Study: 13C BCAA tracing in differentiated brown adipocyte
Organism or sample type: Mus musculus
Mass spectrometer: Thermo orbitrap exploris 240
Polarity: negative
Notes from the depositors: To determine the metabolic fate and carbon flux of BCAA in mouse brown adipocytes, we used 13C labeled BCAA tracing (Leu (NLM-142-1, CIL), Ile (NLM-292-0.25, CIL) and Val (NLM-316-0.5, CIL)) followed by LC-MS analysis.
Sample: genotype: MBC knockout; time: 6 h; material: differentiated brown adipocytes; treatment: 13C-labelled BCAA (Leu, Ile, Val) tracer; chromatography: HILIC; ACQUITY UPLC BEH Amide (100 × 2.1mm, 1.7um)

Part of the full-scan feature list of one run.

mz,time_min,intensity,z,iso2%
116.080,1.38,1.3e5,-,-
209.009,1.38,1.3e5,-,-
361.244,1.38,1.2e5,-,-
113.991,1.38,1.2e5,-,-
223.021,1.38,1.1e5,-,-
283.113,1.38,9.1e4,-,-
287.073,1.38,6.8e4,-,-
404.975,1.38,6.4e4,-,-
172.958,1.39,1.9e5,-,-
282.110,1.39,1.8e5,-,-
199.019,1.39,1.8e5,-,-
145.051,1.39,1.2e5,-,-
232.925,1.39,8.0e4,-,-
135.921,1.39,6.9e4,-,-
197.022,1.41,5.0e5,-,-
163.061,1.41,4.6e5,-,-
224.041,1.41,2.6e5,-,-
163.007,1.41,2.2e5,-,-
233.067,1.41,9.6e4,-,-
316.036,1.41,9.3e4,-,-
114.020,1.41,6.4e4,-,-
161.046,1.42,6.4e5,1,-
221.067,1.42,5.7e5,-,-
203.971,1.42,3.3e5,-,-
160.974,1.42,3.0e5,-,-
279.145,1.42,1.7e5,-,-
337.024,1.42,1.5e5,-,-
218.034,1.42,7.8e4,-,-
353.020,1.44,7.6e5,1,68
205.035,1.44,4.3e5,-,-
251.114,1.44,1.8e5,-,-
247.918,1.44,1.3e5,-,-
284.126,1.44,1.2e5,-,-
197.080,1.44,1.0e5,-,-
394.923,1.44,9.1e4,-,-
221.009,1.44,8.6e4,-,-
354.999,1.44,8.5e4,-,-
202.061,1.45,6.8e5,-,-
351.004,1.45,6.6e5,1,69
71.014,1.45,2.9e5,-,-
178.016,1.45,1.6e5,-,-
209.013,1.45,1.1e5,-,-
416.905,1.45,9.6e4,-,-
357.155,1.45,7.5e4,-,-
84.009,1.45,7.2e4,-,-
363.004,1.45,7.0e4,-,-
120.054,1.47,6.8e5,-,-
101.024,1.47,6.2e5,-,-
179.056,1.47,2.6e5,-,-
263.103,1.47,2.5e5,-,-
190.937,1.47,1.2e5,-,-
457.303,1.47,1.0e5,-,-
223.927,1.47,9.4e4,-,-
325.126,1.47,9.2e4,-,-
357.014,1.47,9.0e4,-,-
180.013,1.47,8.0e4,-,-
159.103,1.47,7.1e4,-,-
331.998,1.48,1.0e6,-,-
333.995,1.48,6.2e5,1,21
119.035,1.48,3.4e5,-,-
347.971,1.48,1.9e5,-,-
209.067,1.48,1.9e5,-,-
201.906,1.48,1.6e5,-,-
202.094,1.48,1.5e5,-,-
188.969,1.48,9.2e4,-,-
158.061,1.48,6.6e4,-,-
165.019,1.48,6.4e4,-,-
190.954,1.49,7.0e5,-,-
190.943,1.49,6.4e5,-,-
163.040,1.49,2.2e5,-,-
349.969,1.49,1.2e5,-,-
338.985,1.49,8.6e4,-,-
207.953,1.51,6.4e5,-,-
308.994,1.51,4.2e5,1,59
190.957,1.51,3.7e5,-,-
248.080,1.51,1.5e5,-,-
204.924,1.51,1.4e5,-,-
188.935,1.51,8.7e4,-,-
188.972,1.51,8.6e4,-,-
117.047,1.51,8.0e4,-,-
422.858,1.51,7.8e4,-,-
83.025,1.51,7.7e4,-,-
118.015,1.51,7.6e4,-,-
179.038,1.52,1.7e5,-,-
334.917,1.52,1.4e5,-,-
80.965,1.52,1.4e5,-,-
296.994,1.52,1.3e5,-,-
201.059,1.52,9.7e4,-,-
190.934,1.52,8.1e4,-,-
522.948,1.52,7.1e4,-,-
266.879,1.52,6.5e4,-,-
487.094,1.52,6.4e4,-,-
188.946,1.54,9.9e5,-,-
151.007,1.54,9.2e5,-,-
91.059,1.54,4.8e5,-,-
286.929,1.54,2.6e5,-,-
190.941,1.54,2.3e5,-,-
487.867,1.54,2.0e5,-,-
94.005,1.54,1.9e5,-,-
360.904,1.54,1.1e5,-,-
346.225,1.54,9.5e4,-,-
185.118,1.54,9.1e4,-,-
503.841,1.54,7.5e4,-,-
632.802,1.54,7.2e4,-,-
253.032,1.54,6.5e4,-,-
418.863,1.55,5.8e5,1,-
417.117,1.55,4.0e5,1,17
291.900,1.55,3.1e5,-,-
202.091,1.55,3.1e5,-,-
188.943,1.55,2.9e5,-,-
188.962,1.55,2.6e5,-,-
616.828,1.55,2.1e5,-,-
120.063,1.55,1.8e5,-,-
235.985,1.55,1.6e5,-,-
292.931,1.55,1.3e5,-,-
207.005,1.55,1.2e5,-,-
175.036,1.55,1.1e5,-,-
592.836,1.55,9.1e4,-,-
338.041,1.55,8.5e4,-,-
618.825,1.55,8.4e4,-,-
543.939,1.55,7.3e4,-,-
330.981,1.55,7.1e4,-,-
403.893,1.57,5.1e5,1,59
188.944,1.57,5.0e5,-,-
384.901,1.57,2.5e5,-,-
158.939,1.57,2.2e5,-,-
105.989,1.57,1.3e5,-,-
612.834,1.57,1.3e5,-,-
93.009,1.57,1.1e5,-,-
263.135,1.57,1.1e5,-,-
289.980,1.57,9.2e4,-,-
462.845,1.57,7.2e4,-,-
114.934,1.57,7.2e4,-,-
393.882,1.57,7.1e4,-,-
310.016,1.57,6.5e4,-,-
170.997,1.58,5.0e5,-,-
190.958,1.58,4.8e5,-,-
202.089,1.58,4.7e5,-,-
289.903,1.58,4.7e5,-,-
188.961,1.58,3.7e5,-,-
120.062,1.58,2.6e5,-,-
286.186,1.58,1.1e5,-,-
134.895,1.58,1.1e5,-,-
120.066,1.58,9.9e4,-,-
489.864,1.58,8.9e4,-,-
291.977,1.58,8.6e4,-,-
118.993,1.58,8.1e4,-,-
285.943,1.58,7.4e4,-,-
120.060,1.60,6.8e5,-,-
416.866,1.60,4.8e5,-,-
261.138,1.60,3.4e5,-,-
420.860,1.60,3.1e5,-,-
294.978,1.60,2.0e5,-,-
274.933,1.60,1.8e5,-,-
336.913,1.60,1.3e5,-,-
501.844,1.60,6.7e4,-,-
415.120,1.61,7.2e5,1,-
288.157,1.61,6.1e5,1,-
381.911,1.61,3.6e5,-,-
164.021,1.61,3.3e5,-,-
277.923,1.61,2.3e5,-,-
298.105,1.61,1.3e5,-,-
460.848,1.61,1.1e5,-,-
545.936,1.61,9.4e4,-,-
298.991,1.61,8.7e4,-,-
201.018,1.61,8.6e4,-,-
251.006,1.61,8.1e4,-,-
615.834,1.61,7.6e4,-,-
338.909,1.61,7.1e4,-,-
369.003,1.61,6.7e4,-,-
203.049,1.61,6.4e4,-,-
190.944,1.62,7.6e5,-,-
190.943,1.62,6.7e5,-,-
120.055,1.62,6.0e5,-,-
285.182,1.62,5.2e5,-,-
192.953,1.62,3.5e5,-,-
192.955,1.62,2.7e5,-,-
368.012,1.62,2.1e5,-,-
149.959,1.62,1.1e5,-,-
255.975,1.64,4.5e5,-,-
366.015,1.64,3.4e5,-,-
118.050,1.64,3.1e5,-,-
274.949,1.64,2.6e5,-,-
193.026,1.64,1.9e5,-,-
370.993,1.64,1.7e5,-,-
383.908,1.64,1.5e5,-,-
271.949,1.64,1.4e5,-,-
253.040,1.64,1.3e5,-,-
340.952,1.64,1.1e5,-,-
201.007,1.64,1.1e5,-,-
225.964,1.64,1.1e5,-,-
99.009,1.64,9.2e4,-,-
333.001,1.64,9.0e4,-,-
458.851,1.64,8.3e4,-,-
326.981,1.64,7.5e4,-,-
293.898,1.64,7.2e4,-,-
366.980,1.64,6.9e4,-,-
351.999,1.65,3.4e5,1,76
614.831,1.65,2.2e5,-,-
382.937,1.65,1.5e5,-,-
